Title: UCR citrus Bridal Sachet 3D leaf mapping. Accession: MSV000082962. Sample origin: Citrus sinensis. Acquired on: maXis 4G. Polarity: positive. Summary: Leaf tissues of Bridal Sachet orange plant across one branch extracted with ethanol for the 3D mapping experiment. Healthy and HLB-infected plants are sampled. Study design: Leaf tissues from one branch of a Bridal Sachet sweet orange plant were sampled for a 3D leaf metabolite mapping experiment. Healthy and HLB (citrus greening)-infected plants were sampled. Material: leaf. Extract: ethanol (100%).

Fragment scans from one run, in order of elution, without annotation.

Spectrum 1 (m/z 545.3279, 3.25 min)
[145.092,11]|[147.047,13]|[149.057,12]|[177.045,22]|[207.059,11]|[286.050,11]|[291.273,15]|[309.283,13]|
[327.286,29]|[381.236,12]|[542.305,16]|[543.288,15]|[543.316,19]|[545.328,100]

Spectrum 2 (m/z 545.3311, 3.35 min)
[125.052,12]|[133.097,8]|[137.060,7]|[202.093,8]|[269.177,8]|[290.129,7]|[343.138,7]|[363.262,9]|
[365.266,9]|[498.486,7]|[537.238,10]|[543.233,22]|[543.312,91]|[545.329,100]

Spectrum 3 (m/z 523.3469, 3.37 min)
[121.101,44]|[123.113,69]|[135.113,43]|[137.133,43]|[161.129,36]|[177.052,93]|[181.121,60]|[219.176,46]|
[257.178,68]|[289.253,43]|[307.263,100]|[325.278,43]|[327.290,46]|[507.220,38]

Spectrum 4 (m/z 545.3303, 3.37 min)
[133.106,5]|[136.075,6]|[177.056,9]|[215.029,5]|[294.265,7]|[363.250,8]|[365.268,15]|[393.172,6]|
[458.110,6]|[499.198,6]|[519.501,7]|[543.312,44]|[543.726,5]|[545.330,100]

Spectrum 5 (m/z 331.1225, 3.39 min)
[79.044,9]|[89.063,12]|[105.073,11]|[149.012,13]|[158.998,15]|[167.032,12]|[170.993,11]|[177.048,10]|
[215.102,10]|[219.021,11]|[250.096,69]|[257.043,11]|[299.121,16]|[331.123,100]

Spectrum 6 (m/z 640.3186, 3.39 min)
[147.114,5]|[179.146,4]|[207.135,5]|[281.176,100]|[282.179,17]|[299.183,5]|[316.060,8]|[331.084,28]|
[332.085,4]|[461.241,6]|[483.223,6]|[637.169,7]|[637.307,4]

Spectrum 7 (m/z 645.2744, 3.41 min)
[99.042,3]|[167.110,3]|[250.101,5]|[285.124,3]|[310.151,4]|[331.128,5]|[403.084,3]|[453.152,3]|
[483.222,13]|[484.219,7]|[642.319,3]|[643.274,4]|[643.312,6]|[645.275,100]

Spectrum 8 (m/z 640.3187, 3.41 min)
[93.070,5]|[175.148,5]|[187.148,5]|[207.066,11]|[207.137,11]|[243.156,5]|[281.174,100]|[282.178,19]|
[316.058,11]|[319.234,5]|[331.084,48]|[332.087,9]|[483.223,7]|[637.187,14]

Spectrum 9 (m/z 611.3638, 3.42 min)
[123.113,22]|[135.115,19]|[149.131,21]|[153.126,22]|[165.125,17]|[289.251,27]|[291.271,60]|[303.086,27]|
[307.262,48]|[309.279,69]|[310.280,17]|[327.289,100]|[328.293,29]|[345.303,20]

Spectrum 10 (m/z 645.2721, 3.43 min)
[85.024,52]|[207.067,68]|[246.061,60]|[257.075,58]|[259.088,52]|[281.179,50]|[283.187,81]|[329.155,52]|
[334.212,50]|[352.163,52]|[355.174,53]|[456.220,60]|[483.218,100]|[494.196,52]

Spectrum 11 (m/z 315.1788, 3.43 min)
[95.082,7]|[103.072,8]|[130.048,6]|[149.056,6]|[155.054,5]|[191.051,6]|[193.056,6]|[207.144,8]|
[231.135,10]|[237.042,6]|[271.095,7]|[285.141,7]|[297.155,7]|[315.182,100]

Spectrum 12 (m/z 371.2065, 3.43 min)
[123.044,65]|[190.125,73]|[197.175,65]|[199.056,60]|[207.068,100]|[211.012,65]|[219.018,58]|[225.051,90]|
[231.085,55]|[271.026,55]|[301.143,58]|[322.108,62]|[325.233,65]|[327.157,75]

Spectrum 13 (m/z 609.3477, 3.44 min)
[135.114,14]|[137.132,17]|[271.240,13]|[289.252,59]|[290.258,28]|[291.266,23]|[303.088,20]|[307.264,100]|
[308.264,18]|[309.283,22]|[325.276,29]|[327.291,27]|[537.305,13]|[607.271,30]

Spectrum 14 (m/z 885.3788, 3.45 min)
[143.057,10]|[146.059,18]|[157.095,11]|[177.051,8]|[213.077,8]|[217.135,11]|[233.128,8]|[261.124,21]|
[276.099,10]|[330.146,39]|[331.141,9]|[385.184,12]|[421.150,13]|[885.375,100]

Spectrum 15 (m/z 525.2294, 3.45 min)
[135.119,9]|[139.091,10]|[167.145,9]|[203.179,9]|[221.132,9]|[259.168,14]|[289.237,9]|[296.165,9]|
[307.277,30]|[366.134,10]|[463.243,10]|[481.265,13]|[523.272,17]|[525.233,100]

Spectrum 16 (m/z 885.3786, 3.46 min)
[146.060,17]|[157.097,13]|[163.088,7]|[217.132,10]|[224.117,9]|[243.110,8]|[261.117,7]|[286.110,7]|
[294.125,6]|[330.148,10]|[385.177,17]|[579.256,7]|[701.284,6]|[885.381,100]

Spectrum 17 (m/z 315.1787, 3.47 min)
[84.953,6]|[95.078,5]|[149.061,4]|[157.044,6]|[165.088,5]|[188.993,4]|[189.007,5]|[193.123,4]|
[225.042,4]|[245.183,4]|[255.155,6]|[281.102,6]|[313.200,10]|[315.179,100]

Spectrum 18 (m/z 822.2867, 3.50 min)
[85.023,15]|[149.059,13]|[153.017,26]|[153.053,24]|[177.057,25]|[179.033,23]|[189.098,13]|[195.061,26]|
[263.064,18]|[497.147,100]|[498.144,43]|[626.192,13]|[819.191,18]|[820.191,15]

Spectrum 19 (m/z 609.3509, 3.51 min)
[81.065,17]|[95.082,38]|[107.088,22]|[129.051,17]|[137.127,31]|[139.110,18]|[175.145,16]|[207.065,33]|
[289.256,37]|[303.092,30]|[305.245,17]|[307.263,100]|[327.291,41]|[343.285,19]

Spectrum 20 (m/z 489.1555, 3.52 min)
[97.026,15]|[121.101,13]|[177.054,59]|[233.016,15]|[242.085,34]|[243.086,30]|[272.075,14]|[312.098,14]|
[344.090,12]|[480.149,100]|[480.754,12]|[486.213,16]|[487.262,16]|[489.159,22]

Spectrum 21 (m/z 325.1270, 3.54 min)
[95.081,6]|[105.058,8]|[159.024,7]|[170.081,6]|[177.002,6]|[222.913,9]|[263.899,7]|[268.094,8]|
[272.142,6]|[278.092,10]|[292.152,8]|[315.151,9]|[316.147,8]|[325.128,100]

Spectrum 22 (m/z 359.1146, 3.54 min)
[135.049,5]|[178.049,4]|[219.076,4]|[229.055,6]|[259.082,5]|[284.067,6]|[315.042,6]|[329.067,20]|
[330.069,4]|[344.045,6]|[344.091,58]|[345.092,8]|[346.099,7]|[359.116,100]

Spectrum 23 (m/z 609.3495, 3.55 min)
[123.113,19]|[127.036,14]|[151.112,15]|[289.254,54]|[290.258,18]|[303.091,13]|[305.248,19]|[307.263,100]|
[308.263,18]|[323.257,15]|[325.278,23]|[326.276,13]|[343.286,16]|[555.314,14]

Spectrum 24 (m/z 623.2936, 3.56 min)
[93.063,6]|[105.067,4]|[121.097,6]|[147.116,11]|[163.057,7]|[189.126,5]|[207.137,12]|[281.174,100]|
[282.176,18]|[289.255,5]|[299.186,32]|[300.192,7]|[307.266,8]|[325.278,7]

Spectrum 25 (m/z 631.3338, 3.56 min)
[181.083,9]|[289.054,34]|[363.257,14]|[365.265,19]|[381.261,14]|[383.279,15]|[452.134,9]|[470.192,8]|
[585.321,18]|[586.325,9]|[587.344,17]|[628.301,8]|[629.314,58]|[631.332,100]

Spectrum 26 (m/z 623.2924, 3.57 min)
[161.133,5]|[163.057,5]|[189.130,8]|[207.138,20]|[281.175,100]|[282.179,19]|[299.186,36]|[307.263,7]|
[323.261,7]|[325.279,5]

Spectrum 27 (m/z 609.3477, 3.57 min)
[81.065,16]|[123.111,26]|[137.137,14]|[139.111,33]|[149.131,21]|[169.122,28]|[287.238,19]|[289.252,74]|
[305.249,38]|[307.263,100]|[308.268,28]|[323.258,27]|[325.277,39]|[557.333,15]

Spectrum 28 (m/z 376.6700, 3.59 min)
[121.982,6]|[241.115,6]|[256.136,5]|[258.081,7]|[297.148,5]|[306.146,7]|[325.679,7]|[326.144,6]|
[340.656,13]|[354.660,50]|[355.158,14]|[362.664,6]|[367.666,7]|[376.668,100]

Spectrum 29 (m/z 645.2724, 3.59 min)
[127.034,10]|[201.113,7]|[206.127,8]|[237.088,7]|[243.121,10]|[255.138,8]|[286.130,8]|[303.138,28]|
[304.144,8]|[313.104,7]|[321.172,8]|[487.182,13]|[643.271,11]|[645.273,100]

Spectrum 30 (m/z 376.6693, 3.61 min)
[81.029,7]|[97.027,7]|[112.076,8]|[231.088,7]|[241.045,7]|[252.105,7]|[259.143,9]|[292.140,13]|
[332.133,10]|[339.142,8]|[354.159,10]|[354.651,19]|[375.128,7]|[376.671,100]

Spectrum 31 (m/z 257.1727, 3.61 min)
[119.082,8]|[121.103,6]|[158.996,8]|[177.026,7]|[240.773,9]|[257.175,100]

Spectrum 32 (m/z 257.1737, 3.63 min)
[89.047,8]|[89.053,12]|[105.041,8]|[110.105,5]|[124.074,9]|[144.082,5]|[174.994,7]|[219.028,9]|
[233.002,4]|[238.160,6]|[239.141,13]|[239.159,11]|[257.172,100]

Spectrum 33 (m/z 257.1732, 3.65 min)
[81.024,6]|[109.102,10]|[127.040,6]|[149.092,7]|[177.007,11]|[194.091,6]|[220.967,6]|[240.160,7]|
[257.173,100]

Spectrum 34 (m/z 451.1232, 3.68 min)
[97.099,9]|[128.960,9]|[149.130,17]|[177.055,14]|[218.070,9]|[292.155,14]|[295.053,9]|[309.130,11]|
[318.117,10]|[346.067,9]|[373.156,12]|[406.229,9]|[411.149,9]|[451.121,100]

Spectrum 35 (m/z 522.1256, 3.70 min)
[103.072,7]|[133.084,5]|[147.095,4]|[210.113,6]|[221.193,6]|[231.051,8]|[259.040,5]|[274.071,100]|
[275.076,30]|[376.742,5]|[478.136,4]|[522.128,51]

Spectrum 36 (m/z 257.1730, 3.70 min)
[105.062,9]|[111.042,13]|[129.051,13]|[138.129,7]|[197.112,13]|[216.049,13]|[217.048,7]|[229.035,9]|
[239.139,9]|[239.164,6]|[255.156,8]|[257.173,100]

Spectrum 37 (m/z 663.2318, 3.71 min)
[93.067,19]|[109.024,8]|[121.099,65]|[135.113,10]|[149.095,100]|[150.098,10]|[218.074,7]|[257.044,7]|
[297.260,7]|[328.057,7]|[353.079,11]|[361.091,16]|[371.098,13]|[661.326,9]

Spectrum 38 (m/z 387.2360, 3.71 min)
[93.064,1]|[104.075,1]|[167.030,1]|[171.122,1]|[177.135,1]|[268.010,1]|[292.087,2]|[336.105,2]|
[360.173,1]|[367.279,2]|[368.277,2]|[377.077,2]|[385.322,1]|[387.236,100]

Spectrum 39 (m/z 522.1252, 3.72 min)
[85.024,13]|[89.057,13]|[95.084,8]|[127.041,7]|[216.982,7]|[231.053,22]|[233.080,7]|[257.217,14]|
[273.064,8]|[273.287,6]|[274.072,100]|[275.076,25]|[340.719,9]|[522.124,99]

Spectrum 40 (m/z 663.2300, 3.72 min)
[93.066,6]|[121.097,53]|[127.024,4]|[147.046,5]|[149.056,7]|[149.094,100]|[150.098,12]|[216.067,4]|
[217.050,9]|[272.068,4]|[353.087,14]|[354.094,5]|[361.095,8]|[661.309,5]

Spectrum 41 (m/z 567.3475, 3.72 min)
[127.035,16]|[207.060,23]|[207.101,15]|[224.102,19]|[242.113,17]|[249.059,17]|[303.066,16]|[318.099,24]|
[327.202,34]|[355.197,20]|[426.271,19]|[454.276,18]|[565.304,15]|[567.350,100]

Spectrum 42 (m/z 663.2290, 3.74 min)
[97.025,9]|[121.098,67]|[149.093,100]|[173.083,9]|[189.079,8]|[217.045,12]|[229.077,10]|[248.072,11]|
[266.120,7]|[275.091,8]|[361.098,10]|[397.295,8]|[660.097,10]|[661.266,8]

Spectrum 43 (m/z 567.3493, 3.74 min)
[105.014,18]|[107.082,20]|[177.163,30]|[189.042,22]|[224.102,37]|[242.115,53]|[249.065,29]|[283.260,34]|
[309.199,19]|[318.102,25]|[327.202,28]|[355.208,24]|[454.261,20]|[567.355,100]

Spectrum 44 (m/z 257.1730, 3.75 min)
[105.064,2]|[133.098,3]|[136.025,3]|[160.116,2]|[166.978,2]|[174.050,2]|[187.001,2]|[207.021,2]|
[210.121,2]|[222.064,3]|[226.122,4]|[228.063,3]|[255.154,6]|[257.173,100]

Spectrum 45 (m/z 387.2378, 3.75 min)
[111.080,2]|[115.956,2]|[117.093,2]|[151.109,2]|[199.077,2]|[205.060,2]|[211.178,3]|[213.156,2]|
[218.123,3]|[269.134,2]|[329.164,2]|[367.163,2]|[367.254,3]|[387.236,100]

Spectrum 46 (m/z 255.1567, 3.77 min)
[111.117,9]|[146.969,12]|[150.086,9]|[163.073,6]|[175.119,5]|[202.071,16]|[209.064,8]|[239.172,13]|
[239.202,9]|[255.157,100]

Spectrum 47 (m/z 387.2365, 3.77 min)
[107.079,12]|[177.013,6]|[177.050,12]|[177.107,7]|[229.012,9]|[270.134,11]|[275.197,7]|[295.140,7]|
[299.038,8]|[348.799,9]|[367.261,12]|[368.080,7]|[385.293,15]|[387.238,100]

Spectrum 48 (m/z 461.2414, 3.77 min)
[85.023,4]|[119.081,5]|[133.101,4]|[147.113,9]|[172.118,4]|[207.139,14]|[281.175,100]|[282.178,20]

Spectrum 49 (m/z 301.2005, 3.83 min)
[82.070,6]|[109.102,10]|[122.100,5]|[145.026,7]|[158.031,6]|[209.112,8]|[212.107,6]|[219.020,7]|
[223.078,7]|[248.138,6]|[294.151,7]|[295.117,7]|[299.189,7]|[301.200,100]

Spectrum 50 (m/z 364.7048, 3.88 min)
[86.093,100]|[136.076,32]|[140.061,19]|[157.099,22]|[189.108,15]|[193.105,20]|[198.111,17]|[221.092,18]|
[242.114,32]|[242.151,15]|[278.144,14]|[306.110,16]|[339.168,32]|[345.093,14]

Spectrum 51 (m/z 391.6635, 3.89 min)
[130.990,9]|[137.024,10]|[142.964,9]|[153.052,9]|[199.016,12]|[210.129,10]|[247.013,10]|[256.048,10]|
[343.088,9]|[347.038,9]|[361.169,12]|[382.669,10]|[389.255,25]|[391.668,100]

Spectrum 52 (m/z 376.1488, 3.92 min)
[130.062,32]|[133.078,4]|[142.995,4]|[177.095,3]|[256.091,4]|[288.071,4]|[298.133,4]|[317.075,3]|
[318.865,3]|[323.103,4]|[330.125,4]|[348.143,4]|[374.150,6]|[376.148,100]

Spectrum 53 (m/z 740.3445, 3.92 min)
[301.142,11]|[376.115,12]|[376.148,40]|[376.650,22]|[383.677,23]|[652.333,9]|[708.330,18]|[709.344,12]|
[713.343,12]|[736.325,100]|[737.325,99]|[737.844,12]|[738.325,40]|[740.339,25]

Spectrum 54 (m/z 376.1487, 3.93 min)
[130.063,24]|[170.059,8]|[249.091,4]|[262.103,6]|[292.125,4]|[310.137,4]|[310.159,3]|[312.119,6]|
[322.117,3]|[325.111,5]|[341.761,4]|[345.136,3]|[362.161,3]|[376.149,100]

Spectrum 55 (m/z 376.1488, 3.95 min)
[96.041,12]|[124.082,12]|[130.042,25]|[130.064,18]|[130.085,19]|[131.065,12]|[170.055,14]|[259.130,12]|
[296.100,17]|[327.149,31]|[329.151,20]|[365.686,16]|[374.175,20]|[376.149,100]

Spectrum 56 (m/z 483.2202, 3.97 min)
[85.025,4]|[121.102,4]|[149.133,5]|[159.029,4]|[209.152,4]|[237.187,4]|[252.156,4]|[265.239,4]|
[298.105,4]|[319.020,4]|[383.668,4]|[432.170,4]|[481.273,4]|[483.223,100]

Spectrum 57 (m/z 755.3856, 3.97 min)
[81.029,9]|[133.101,9]|[165.048,8]|[165.089,100]|[166.096,25]|[317.217,7]|[337.235,11]|[345.059,15]|
[347.082,8]|[471.327,14]|[489.320,48]|[490.325,24]|[507.334,17]|[752.409,9]

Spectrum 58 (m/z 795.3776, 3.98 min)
[123.114,21]|[207.069,24]|[269.183,17]|[327.107,20]|[484.322,17]|[490.332,33]|[491.326,17]|[529.310,17]|
[637.365,16]|[671.393,20]|[733.369,26]|[777.407,20]|[778.378,17]|[795.383,100]

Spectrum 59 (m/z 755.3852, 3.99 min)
[141.089,17]|[165.090,100]|[177.036,14]|[317.067,20]|[345.063,68]|[346.067,87]|[347.069,17]|[382.104,15]|
[443.143,24]|[444.136,33]|[445.142,17]|[489.317,38]|[490.332,20]|[507.330,37]

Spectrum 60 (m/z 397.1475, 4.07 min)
[89.058,7]|[103.036,7]|[219.019,6]|[234.178,6]|[248.057,8]|[268.994,8]|[269.043,6]|[272.120,7]|
[285.167,9]|[325.133,13]|[327.124,9]|[339.130,7]|[355.153,6]|[397.151,100]

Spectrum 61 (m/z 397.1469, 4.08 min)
[101.023,5]|[125.092,5]|[215.148,6]|[224.082,5]|[227.106,5]|[235.209,5]|[267.156,5]|[275.160,6]|
[323.000,6]|[325.133,27]|[326.119,8]|[328.332,5]|[330.104,7]|[397.148,100]

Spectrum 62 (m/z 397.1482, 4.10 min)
[85.025,20]|[149.008,8]|[215.110,9]|[238.126,11]|[251.052,8]|[264.075,11]|[275.110,7]|[303.084,13]|
[311.160,9]|[325.091,8]|[346.089,8]|[352.096,9]|[374.169,8]|[397.149,100]

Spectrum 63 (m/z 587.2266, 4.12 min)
[117.062,30]|[158.104,11]|[159.114,100]|[177.108,12]|[177.127,24]|[199.111,14]|[201.127,13]|[249.133,13]|
[267.144,11]|[285.155,15]|[339.171,15]|[371.156,26]|[389.180,26]|[407.179,12]

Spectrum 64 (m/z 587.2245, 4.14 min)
[117.067,46]|[159.113,100]|[160.119,20]|[177.128,48]|[181.072,18]|[181.097,17]|[267.134,23]|[339.181,20]|
[371.155,23]|[385.171,16]|[389.162,69]|[390.159,23]|[407.166,31]|[455.190,17]

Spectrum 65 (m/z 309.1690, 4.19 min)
[99.077,10]|[115.072,9]|[143.001,6]|[173.104,11]|[184.942,7]|[192.989,6]|[209.033,6]|[229.201,8]|
[245.185,6]|[257.132,8]|[287.116,8]|[289.970,9]|[291.272,9]|[309.171,100]

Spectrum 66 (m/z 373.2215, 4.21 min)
[128.044,5]|[150.030,5]|[165.039,6]|[211.065,12]|[223.014,6]|[231.077,5]|[252.087,8]|[253.082,7]|
[283.121,7]|[293.137,7]|[318.117,12]|[325.114,21]|[371.228,7]|[373.224,100]

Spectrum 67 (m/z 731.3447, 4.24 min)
[87.031,4]|[119.065,5]|[150.100,5]|[153.012,4]|[159.076,4]|[181.104,4]|[275.083,4]|[301.089,5]|
[305.010,4]|[333.210,5]|[431.192,4]|[452.338,4]|[728.437,5]|[731.345,100]

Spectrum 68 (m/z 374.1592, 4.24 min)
[150.029,36]|[177.008,19]|[183.010,22]|[211.057,100]|[231.081,26]|[244.092,20]|[304.091,22]|[305.113,31]|
[325.125,60]|[341.133,20]|[351.154,23]|[356.693,23]|[372.205,34]|[374.159,87]

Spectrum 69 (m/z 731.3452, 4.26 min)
[207.059,8]|[208.081,5]|[221.080,8]|[269.173,6]|[368.256,7]|[395.172,6]|[569.293,9]|[569.329,6]|
[627.913,5]|[682.838,5]|[727.421,7]|[728.409,7]|[729.314,8]|[731.346,100]

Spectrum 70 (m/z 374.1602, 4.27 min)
[97.027,8]|[156.034,10]|[180.066,8]|[201.002,9]|[237.060,8]|[237.098,8]|[244.097,16]|[252.099,15]|
[269.176,11]|[293.135,13]|[318.117,14]|[325.124,100]|[341.133,10]|[374.157,47]

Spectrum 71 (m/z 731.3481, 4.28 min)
[178.058,3]|[221.077,7]|[247.115,3]|[269.175,4]|[270.176,4]|[325.126,5]|[347.090,6]|[383.129,4]|
[457.208,4]|[569.299,11]|[619.272,3]|[633.269,5]|[728.840,3]|[731.350,100]

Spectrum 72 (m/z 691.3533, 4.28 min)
[91.034,5]|[133.097,4]|[149.131,5]|[159.112,7]|[177.127,10]|[195.138,6]|[251.170,6]|[269.175,100]|
[270.178,17]|[285.164,5]|[349.238,19]|[413.220,12]|[511.292,16]|[512.292,9]

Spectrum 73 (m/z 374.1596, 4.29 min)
[81.066,18]|[151.131,11]|[212.955,11]|[244.105,17]|[246.096,11]|[252.094,19]|[293.134,28]|[305.110,11]|
[311.054,11]|[325.124,100]|[326.136,23]|[327.123,12]|[333.119,54]|[374.158,88]

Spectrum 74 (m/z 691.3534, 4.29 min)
[149.131,15]|[177.124,12]|[209.124,12]|[244.105,12]|[269.174,100]|[270.176,19]|[331.222,11]|[349.245,15]|
[350.237,10]|[413.219,27]|[414.217,15]|[431.225,15]|[575.266,14]|[688.297,11]

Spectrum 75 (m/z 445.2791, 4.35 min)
[87.040,2]|[175.144,3]|[203.083,3]|[203.181,2]|[231.145,3]|[304.951,2]|[323.211,2]|[339.128,2]|
[402.108,3]|[421.137,3]|[425.298,4]|[426.329,3]|[443.143,4]|[445.280,100]

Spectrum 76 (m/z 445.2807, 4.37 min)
[85.019,2]|[117.088,2]|[129.073,2]|[132.074,2]|[132.992,2]|[241.074,2]|[271.149,3]|[337.113,2]|
[345.059,2]|[353.116,2]|[366.131,2]|[410.166,2]|[442.339,2]|[445.278,100]

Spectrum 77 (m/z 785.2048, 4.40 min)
[145.027,7]|[159.110,8]|[179.064,8]|[217.082,8]|[381.056,36]|[396.084,19]|[397.093,15]|[411.107,100]|
[412.104,25]|[415.138,6]|[657.882,7]|[739.806,9]|[765.182,6]|[781.394,9]

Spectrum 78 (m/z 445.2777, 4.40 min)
[81.048,6]|[117.087,4]|[187.058,7]|[207.058,4]|[211.133,6]|[217.147,4]|[230.077,4]|[290.080,6]|
[390.174,5]|[404.148,4]|[417.180,5]|[425.355,4]|[426.342,4]|[445.279,100]

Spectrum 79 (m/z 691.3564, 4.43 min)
[123.111,15]|[145.023,15]|[150.058,15]|[151.109,15]|[173.039,20]|[177.127,16]|[179.138,15]|[180.142,19]|
[269.178,100]|[270.181,29]|[321.183,17]|[494.289,17]|[545.909,18]|[689.301,16]

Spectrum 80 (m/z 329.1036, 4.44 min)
[115.034,3]|[132.050,4]|[135.019,4]|[136.013,3]|[149.048,3]|[237.106,4]|[255.162,4]|[268.068,9]|
[269.076,8]|[296.069,23]|[297.072,7]|[313.020,5]|[314.076,16]|[329.104,100]

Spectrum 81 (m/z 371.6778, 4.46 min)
[270.121,9]|[312.135,5]|[315.092,11]|[327.052,5]|[328.153,6]|[329.096,5]|[340.659,12]|[341.155,7]|
[343.083,48]|[344.085,10]|[349.663,12]|[350.166,6]|[358.099,7]|[371.676,100]

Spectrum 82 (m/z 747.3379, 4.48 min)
[133.091,20]|[207.068,15]|[229.133,17]|[319.097,19]|[343.081,43]|[373.129,50]|[374.136,28]|[443.130,21]|
[479.366,20]|[493.149,29]|[499.223,20]|[619.259,20]|[661.269,52]|[747.349,100]

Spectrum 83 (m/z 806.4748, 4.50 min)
[81.029,18]|[89.056,32]|[133.084,33]|[177.108,18]|[371.221,18]|[401.866,17]|[439.198,15]|[523.383,33]|
[541.399,85]|[542.400,25]|[591.374,15]|[725.438,28]|[767.446,36]|[806.475,100]

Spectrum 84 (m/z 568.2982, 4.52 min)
[95.084,10]|[99.041,100]|[231.119,13]|[233.115,10]|[243.152,10]|[252.052,9]|[283.193,11]|[303.229,8]|
[370.115,7]|[410.131,11]|[495.189,10]|[542.506,10]|[551.269,10]|[568.295,49]

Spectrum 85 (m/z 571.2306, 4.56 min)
[115.051,4]|[117.067,16]|[131.082,3]|[147.055,5]|[159.116,46]|[160.119,7]|[177.128,14]|[178.132,3]|
[183.117,3]|[201.131,2]|[305.166,8]|[323.178,29]|[324.179,10]|[571.232,100]

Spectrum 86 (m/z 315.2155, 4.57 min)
[93.068,5]|[103.092,3]|[130.998,2]|[133.097,3]|[147.119,2]|[149.132,3]|[182.990,3]|[197.046,4]|
[207.142,3]|[269.162,3]|[281.175,21]|[299.190,6]|[313.200,7]|[315.217,100]

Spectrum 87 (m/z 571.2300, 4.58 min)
[85.024,3]|[117.066,9]|[131.083,2]|[147.053,5]|[159.115,24]|[160.120,4]|[177.127,7]|[231.042,1]|
[305.166,3]|[323.176,27]|[324.182,4]|[527.232,2]|[569.299,8]|[571.230,100]

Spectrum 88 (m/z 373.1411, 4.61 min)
[113.056,7]|[271.061,9]|[286.082,9]|[292.125,26]|[294.141,7]|[299.065,10]|[304.103,11]|[307.023,8]|
[314.075,8]|[343.079,33]|[355.090,8]|[363.155,8]|[365.214,9]|[373.144,100]

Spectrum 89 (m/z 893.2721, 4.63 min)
[81.064,19]|[84.075,12]|[127.034,28]|[133.084,18]|[152.056,14]|[177.110,13]|[317.067,18]|[345.063,33]|
[346.067,54]|[397.122,12]|[433.148,14]|[443.135,100]|[444.135,14]|[855.520,14]

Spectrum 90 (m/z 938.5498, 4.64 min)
[89.055,11]|[133.082,38]|[143.090,14]|[177.110,22]|[655.489,15]|[656.469,14]|[673.482,23]|[674.493,20]|
[748.697,13]|[790.713,11]|[857.529,12]|[899.512,17]|[927.889,12]|[938.552,100]

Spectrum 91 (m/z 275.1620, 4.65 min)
[150.016,7]|[167.108,7]|[197.138,7]|[209.064,10]|[213.032,10]|[229.997,7]|[233.069,8]|[237.023,14]|
[238.103,8]|[275.164,100]
